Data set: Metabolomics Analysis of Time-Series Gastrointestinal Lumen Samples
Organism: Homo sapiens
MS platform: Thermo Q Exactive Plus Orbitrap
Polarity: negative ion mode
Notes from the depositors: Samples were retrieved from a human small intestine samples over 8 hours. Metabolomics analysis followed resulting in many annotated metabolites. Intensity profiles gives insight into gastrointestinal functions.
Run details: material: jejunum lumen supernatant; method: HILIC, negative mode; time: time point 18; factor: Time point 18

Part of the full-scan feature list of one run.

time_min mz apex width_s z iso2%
7.56 328.9739 1.4e5 2 - -
7.56 244.9780 9.4e4 3 - -
7.56 160.0600 9.1e4 3 - -
7.56 156.0923 8.2e4 2 - -
7.57 116.0238 1.3e5 6 - -
7.57 111.0409 9.4e4 1 - -
7.57 75.0072 2.4e5 1 - -
7.57 98.9703 1.4e5 1 - -
7.57 239.9863 1.2e5 3 - -
7.57 155.0022 7.9e4 1 - -
7.58 104.9522 8.5e4 2 - -
7.58 116.9269 2.2e5 1 - -
7.59 61.9868 1.9e5 1 - -
7.59 235.1077 7.2e4 2 1 -
7.60 116.0238 1.0e5 2 - -
7.61 190.9271 1.2e5 13 - -
7.61 87.0072 1.1e5 5 - -
7.61 91.0021 6.3e5 2 - -
7.61 102.9552 3.8e5 5 - -
7.61 116.9269 3.2e5 2 - -
7.61 157.0102 1.4e5 12 - -
7.61 104.9523 1.3e5 3 - -
7.61 238.9306 9.4e4 13 - -
7.61 119.0333 9.1e4 7 - -
7.61 96.0187 8.6e4 2 - -
7.61 306.9181 8.5e4 8 - -
7.62 132.8662 3.3e5 8 - -
7.62 82.9525 9.5e4 2 - -
7.63 156.0511 1.4e5 3 - -
7.64 96.0187 9.7e4 1 - -
7.64 104.9523 1.0e5 2 - -
7.65 116.0238 1.2e5 6 - -
7.65 208.9333 3.7e5 12 - -
7.65 232.9236 2.0e5 12 - -
7.65 210.9301 1.7e5 12 - -
7.65 349.0158 7.1e4 2 1 5
7.66 116.9269 3.2e5 4 - -
7.66 100.9320 2.7e5 2 - -
7.66 194.9045 7.2e4 12 - -
7.67 102.9552 3.3e5 4 1 -
7.67 286.9110 8.1e4 12 - -
7.68 156.0511 1.9e5 3 - -
7.68 91.0021 6.1e5 2 - -
7.68 75.0072 2.6e5 9 - -
7.69 61.9868 2.6e5 10 - -
7.70 115.9191 2.2e5 8 - -
7.70 82.9525 1.5e5 5 - -
7.70 174.9528 1.2e5 11 - -
7.70 173.9560 1.0e5 11 1 14
7.71 182.0266 5.6e5 3 1 4
7.71 291.0411 2.3e5 3 1 4
7.71 98.9703 1.9e5 9 - -
7.71 359.0284 1.6e5 3 1 4
7.71 337.0465 1.2e5 3 1 -
7.71 156.0511 2.6e5 2 - -
7.71 215.0315 1.8e5 11 - -
7.71 427.0154 8.0e4 3 1 -
7.72 116.9269 3.3e5 5 - -
7.72 218.9622 2.7e5 11 - -
7.72 191.0547 1.3e5 12 - -
7.72 154.9458 1.1e5 11 - -
7.72 100.9320 3.2e5 7 - -
7.72 258.0740 2.0e5 2 1 30
7.72 87.0072 1.2e5 1 - -
7.72 119.0333 9.3e4 2 - -
7.73 91.0021 6.4e5 3 - -
7.73 115.9191 2.2e5 4 - -
7.73 222.0971 1.2e5 3 - -
7.73 156.0511 2.8e5 2 - -
7.73 102.9552 2.8e5 3 - -
7.73 96.0187 1.6e5 6 - -
7.73 82.9526 1.5e5 3 - -
7.73 116.0238 1.3e5 1 - -
7.73 92.0238 7.1e4 7 - -
7.75 104.9523 9.2e4 3 - -
7.75 116.0238 1.1e5 3 - -
7.76 132.8662 2.5e5 5 - -
7.76 192.0280 2.4e5 9 - -
7.76 98.9703 1.8e5 3 - -
7.76 194.0251 8.0e4 8 - -
7.77 75.0072 2.7e5 5 - -
7.77 201.1231 7.8e4 4 1 -
7.77 156.0511 3.8e5 3 1 -
7.77 96.0187 2.2e5 3 1 -
7.77 248.0530 8.6e4 2 1 -
7.78 266.0873 2.0e5 3 1 -
7.78 220.0814 1.5e5 2 1 -
7.79 91.0021 6.1e5 3 - -
7.81 75.0072 2.5e5 4 1 -
7.83 116.0238 1.4e5 11 - -
7.86 453.9248 7.5e4 12 - -
7.86 152.9942 1.9e5 6 - -
7.86 317.9501 1.4e5 6 - -
7.86 84.9891 1.1e5 5 - -
7.86 187.1073 1.0e5 8 - -
7.86 87.0072 1.1e5 9 - -
7.87 249.9628 1.7e5 4 - -
7.87 758.8649 8.8e4 10 - -
7.87 181.9749 8.2e4 4 - -
7.89 124.1203 2.7e5 4 - -
7.91 588.8961 5.2e5 12 1 4
7.91 656.8836 2.9e5 11 - -
7.91 113.0067 2.3e5 1 - -
7.91 724.8712 2.4e5 11 1 -
7.91 181.0703 2.2e5 9 - -
7.91 792.8586 1.5e5 10 - -
7.91 826.8523 8.3e4 9 - -
7.91 690.8775 7.1e4 10 - -
7.92 124.1202 2.9e5 1 - -
7.92 101.0228 1.8e5 4 - -
7.92 133.0650 8.7e4 9 - -
7.92 217.1181 1.3e5 4 - -
7.92 71.0122 1.8e5 4 - -
7.92 113.0074 9.0e4 2 - -
7.93 119.0333 1.7e5 4 - -
7.94 520.9085 6.4e5 12 1 4
7.94 124.1203 3.1e5 4 - -
7.94 112.9610 1.3e5 1 - -
7.94 299.0973 1.2e5 4 1 -
7.94 112.9804 1.0e5 2 - -
7.95 143.0333 2.2e5 4 - -
7.95 114.9882 1.3e5 3 - -
7.95 131.0333 1.2e5 4 - -
7.97 279.0588 1.3e5 2 1 -
7.97 192.1080 9.2e4 7 - -
7.97 87.0072 1.7e5 2 - -
7.97 415.0335 9.8e4 3 1 -
7.97 85.0279 1.6e5 2 - -
7.97 304.1843 1.1e5 4 1 -
7.98 259.1290 1.3e5 2 1 -
7.98 95.0122 1.1e5 1 - -
7.98 347.0462 1.0e5 3 - -
7.98 239.0761 7.3e4 3 - -
8.00 131.0334 5.6e5 3 1 -
8.00 85.0279 3.6e5 3 - -
8.00 100.9320 3.2e5 2 - -
8.00 332.1817 3.0e5 2 1 -
8.00 95.0122 2.1e5 3 - -
8.00 102.9552 2.0e5 2 - -
8.00 75.0071 1.5e5 2 - -
8.00 319.1135 1.1e5 2 - -
8.00 293.1134 7.5e4 3 - -
8.00 149.0440 3.8e5 3 1 -
8.00 87.0072 3.7e5 3 1 18
8.00 211.1076 2.7e5 4 1 -
8.00 391.1711 2.0e5 2 1 -
8.00 359.1184 2.0e5 3 1 -
8.00 367.1038 1.6e5 2 - -
8.00 125.0228 1.3e5 3 - -
8.00 83.0122 9.1e4 3 - -
8.00 464.3003 8.6e4 3 1 -
8.00 383.0640 8.3e4 2 - -
8.00 448.3056 8.2e4 3 - -
8.00 251.1028 7.9e4 2 - -
8.00 73.0279 7.5e4 3 - -
8.01 61.9868 2.5e5 3 - -
8.01 116.9269 1.7e5 3 - -
8.01 264.0717 1.6e5 3 1 -
8.01 242.0507 1.0e5 3 - -
8.01 255.0711 1.0e5 3 - -
8.01 139.1090 8.3e4 3 - -
8.01 82.9526 7.7e4 6 - -
8.02 75.0072 1.5e5 14 - -
8.02 397.1814 1.3e5 2 - -
8.02 84.0075 9.3e4 4 - -
8.03 119.0334 5.0e5 2 - -
8.03 102.9552 2.7e5 3 - -
8.03 318.1659 1.5e5 3 - -
8.03 65.0129 1.0e5 15 - -
8.03 116.0238 8.6e4 36 - -
8.04 288.1555 2.8e5 3 1 -
8.04 61.9868 2.4e5 7 - -
8.04 205.0640 7.5e4 3 1 -
8.04 243.0612 2.6e5 2 1 -
8.04 259.1290 1.6e5 2 1 -
8.04 245.1133 8.6e4 2 1 -
8.05 428.1395 1.7e5 3 1 -
8.05 418.1110 1.5e5 3 1 28
8.05 185.0918 1.2e5 2 1 -
8.05 283.0539 1.2e5 2 1 14
8.06 292.1294 1.2e5 2 1 -
8.06 87.0072 8.4e4 4 - -
8.07 115.9191 2.3e5 16 - -
8.07 144.9219 9.9e4 44 - -
8.07 124.1203 9.1e4 2 - -
8.07 232.9236 1.3e5 9 - -
8.07 306.9181 9.4e4 11 - -
8.07 375.0687 7.2e4 3 - -
8.08 302.1348 3.7e5 2 1 -
8.08 116.9269 3.4e5 4 - -
8.08 173.0917 3.8e5 4 1 -
8.09 275.0531 1.4e5 7 - -
8.09 241.0796 1.0e5 4 1 -
8.09 102.9552 3.1e5 4 - -
8.09 101.0228 1.0e5 3 - -
8.10 116.9269 3.3e5 3 - -
8.10 238.9306 9.3e4 11 - -
8.10 157.0103 9.7e4 11 1 -
8.11 104.9523 1.2e5 12 - -
8.11 124.1203 8.7e4 14 - -
8.12 439.1055 1.3e5 3 1 -
8.12 258.1450 1.0e5 3 1 -
8.12 325.1129 3.5e5 2 1 7
8.13 274.1400 2.3e5 2 1 -
8.13 259.1290 1.1e5 2 1 -
8.13 190.9271 7.8e4 13 - -
8.15 102.9552 2.9e5 2 - -
8.15 319.0790 9.3e4 4 1 35
8.15 329.1079 7.3e4 4 1 -
8.15 116.9269 3.2e5 2 - -
8.15 132.8663 2.6e5 14 - -
8.16 318.1659 3.8e5 4 - -
8.16 102.9552 2.8e5 2 - -
8.16 210.9303 9.7e4 8 - -
8.16 129.0177 7.5e4 4 - -
8.16 288.1556 1.1e5 5 1 -
8.17 285.1059 8.0e4 4 1 -
8.17 217.1181 6.0e5 6 1 -
8.17 116.9269 3.4e5 3 - -
8.17 403.2185 8.9e4 4 - -
8.17 263.1062 8.2e4 6 - -
8.19 87.0072 8.9e4 5 - -
8.19 130.0606 6.1e5 2 1 -
8.19 113.0228 2.1e5 2 - -
8.19 268.0697 1.4e5 3 1 34
8.19 227.1026 9.1e4 4 - -
8.20 133.0794 3.5e5 3 1 -
8.20 286.1315 2.1e5 2 1 -
8.20 283.1125 1.6e5 2 1 -
8.20 188.0194 1.4e5 3 - -
8.20 191.0384 8.5e4 3 - -
8.20 201.0671 3.7e5 3 1 -
8.20 266.0362 1.4e5 3 1 -
8.20 276.1014 9.6e4 2 - -
8.20 442.1665 8.0e4 2 1 -
8.20 269.0545 7.6e4 3 - -
8.21 346.1609 1.9e5 3 1 -
8.21 235.0747 1.8e5 3 1 -
8.21 469.1660 1.6e5 3 1 -
8.21 364.1980 1.1e5 4 1 -
8.21 334.0235 1.1e5 4 - -
8.22 161.0440 5.4e5 4 1 -
8.22 311.0974 5.0e5 3 1 -
8.22 111.0184 3.6e5 2 1 -
8.22 113.0228 3.4e5 3 1 -
8.22 129.0177 2.4e5 3 1 -
8.22 459.1373 1.2e5 3 1 29
8.22 87.0072 1.0e5 9 - -
8.22 133.0490 9.7e4 7 - -
8.22 165.0211 8.8e4 4 - -
8.22 430.2292 7.9e4 2 - -
8.22 85.0279 7.7e4 4 - -
8.22 374.0928 7.3e4 3 - -
8.23 92.0639 5.4e5 3 - -
8.23 281.1133 5.1e5 3 1 -
8.23 100.9320 4.0e5 26 - -
8.23 556.1526 3.8e5 3 1 10
8.23 185.0918 3.8e5 4 1 4
8.23 140.9845 2.6e5 4 - -
8.23 188.9402 1.4e5 5 1 -
8.23 94.9790 1.2e5 3 - -
8.23 143.9504 9.7e4 4 - -
8.23 157.9297 9.3e4 4 - -
8.23 515.2079 8.9e4 2 - -
8.23 349.1005 8.5e4 3 - -
8.23 425.0900 8.1e4 3 - -
8.23 185.9460 7.7e4 5 - -
8.23 196.0714 6.3e5 2 1 -
8.23 359.1925 4.9e5 3 1 -
8.23 116.9269 4.9e5 5 - -
8.23 61.9868 3.0e5 11 - -
8.23 278.9982 3.0e5 3 1 -
8.23 353.0867 2.8e5 5 1 -
8.23 277.9917 2.6e5 3 - -
8.23 119.0334 1.6e5 6 - -
8.23 330.1660 1.2e5 3 - -
8.23 271.0903 1.0e5 3 - -
8.23 174.9541 7.9e4 14 - -
8.23 274.9730 7.5e4 3 - -
8.24 191.0547 4.4e5 12 - -
8.24 274.1400 3.4e5 3 1 -
8.24 229.9361 2.3e5 5 1 -
8.24 218.9622 2.3e5 8 - -
8.24 154.9458 9.4e4 8 - -
8.24 428.1395 9.1e4 5 1 -
8.24 338.1348 9.0e4 2 - -
8.24 173.9560 8.9e4 8 1 -
8.25 248.9595 2.9e5 10 - -
8.25 194.9045 7.3e4 27 - -
8.25 237.0870 1.3e5 3 1 -
8.25 298.1010 1.1e5 3 - -
8.25 262.0858 7.6e4 2 - -
8.26 377.0844 1.7e5 3 1 28
8.27 267.1454 5.3e5 3 1 -
8.28 75.0072 1.1e5 3 - -
8.28 267.0954 1.7e5 3 - -
8.28 279.0976 1.4e5 3 1 -
8.28 335.0826 9.5e4 2 - -
8.28 326.0805 9.1e4 3 1 -
8.29 116.9269 4.0e5 2 - -
8.29 242.0772 3.1e5 2 1 -
8.30 251.0762 9.7e4 2 1 -
8.30 318.1659 1.4e5 3 - -
8.31 102.9552 2.5e5 2 - -
8.31 61.9868 2.2e5 2 - -
8.31 75.0072 1.0e5 4 - -
8.32 210.9303 1.5e5 9 - -
8.32 110.9837 1.3e5 1 - -
8.32 384.9341 8.0e4 9 - -
8.32 298.0605 7.9e4 4 1 -
8.32 286.9110 7.2e4 7 - -
8.33 208.9334 3.5e5 9 - -
8.33 275.0531 3.0e5 3 1 32
8.33 316.9467 1.8e5 10 - -
8.33 92.9264 8.7e4 6 - -
8.33 102.9552 2.8e5 3 - -
8.33 115.9191 1.7e5 12 - -
8.33 104.9523 9.6e4 9 - -
8.34 116.9269 4.0e5 2 - -
8.34 61.9868 2.1e5 2 - -
8.34 110.9837 1.6e5 1 - -
8.34 78.9575 1.4e5 3 - -
8.34 178.9713 1.1e5 4 - -
8.35 304.1504 2.2e5 2 1 -
8.35 235.0747 1.5e5 3 1 5
8.35 140.9845 7.2e4 6 - -
8.36 319.0636 7.7e4 2 - -
8.36 251.0762 3.6e5 3 1 -
8.36 244.1292 3.1e5 3 1 -
8.36 132.8663 2.8e5 9 - -
8.36 215.1025 2.3e5 3 1 -
8.36 61.9868 1.8e5 5 - -
8.36 459.1374 1.2e5 3 1 31
8.36 123.0793 9.6e4 5 - -
8.37 428.1395 5.3e5 3 1 2
8.37 116.9269 3.3e5 3 - -
8.37 360.1766 1.1e5 3 - -
8.37 496.1270 9.8e4 3 1 -
8.37 74.0231 8.0e4 1 - -
8.37 382.1343 7.3e4 3 1 -
8.38 357.1028 1.7e5 4 1 -
8.38 65.0129 1.3e5 17 - -
8.38 122.0744 1.2e5 2 - -
8.38 288.1556 8.7e4 4 1 -
8.38 445.1297 8.6e4 5 1 -
8.38 322.0121 7.4e4 8 - -
8.39 501.1925 5.8e5 3 1 4
8.39 347.0739 4.4e5 4 1 30
8.39 75.0294 1.1e5 1 - -
8.39 131.0334 1.1e5 3 - -
8.39 254.0249 1.1e5 8 - -
8.39 311.0974 1.0e5 3 1 -
8.39 430.1554 5.3e5 3 1 5
8.39 435.1865 2.8e5 3 1 -
8.39 484.2400 1.2e5 4 1 -
8.40 259.0902 6.1e5 4 1 -
8.40 74.0231 3.3e5 3 - -
8.40 506.2234 2.7e5 4 1 -
8.40 327.0776 1.1e5 4 - -
8.41 258.9780 4.8e5 4 - -
8.41 122.0745 3.6e5 4 1 6
8.41 176.0081 2.5e5 6 1 33
8.41 229.9361 2.3e5 16 1 14
8.41 292.0153 2.2e5 5 1 10
8.41 113.0228 2.2e5 7 - -
8.41 75.0294 2.0e5 3 - -
8.41 267.1454 1.4e5 4 - -
8.41 332.1089 1.3e5 4 1 -
8.41 308.1241 7.2e4 3 1 -
8.42 175.0234 3.4e5 7 1 -
8.42 264.0095 3.4e5 3 1 -
8.42 269.1531 2.9e5 3 1 -
8.42 274.1400 2.4e5 3 1 -
8.42 124.0841 2.1e5 3 1 -
8.42 131.0334 1.3e5 4 - -
8.42 233.9289 1.2e5 16 1 -
8.42 203.0273 7.4e4 6 - -
8.43 267.0978 3.1e5 3 1 -
8.43 181.0396 1.9e5 6 1 30
8.43 297.0465 1.7e5 4 - -
8.43 143.9504 8.2e4 16 - -
8.43 235.0448 6.0e5 6 1 -
8.43 191.0684 4.8e5 7 1 -
8.43 345.1768 1.1e5 6 1 -
8.44 231.0976 2.9e5 3 1 -
8.44 259.0563 8.9e4 7 - -
8.45 444.1709 1.6e5 3 1 -
8.45 449.2023 1.3e5 3 1 -
8.46 325.1129 1.5e5 3 1 -
8.46 439.1055 8.7e4 3 1 -
8.46 361.0896 5.9e5 3 1 29
8.46 371.1182 2.6e5 3 1 -
8.47 116.9269 3.6e5 3 - -
8.47 321.0816 2.9e5 3 1 -
8.47 100.9320 2.5e5 11 - -
8.47 227.0638 1.3e5 2 - -
8.47 260.1243 1.1e5 3 1 -
8.48 294.1087 7.5e4 3 1 -
8.49 116.9269 3.7e5 1 - -
8.50 304.1504 4.1e5 3 1 -
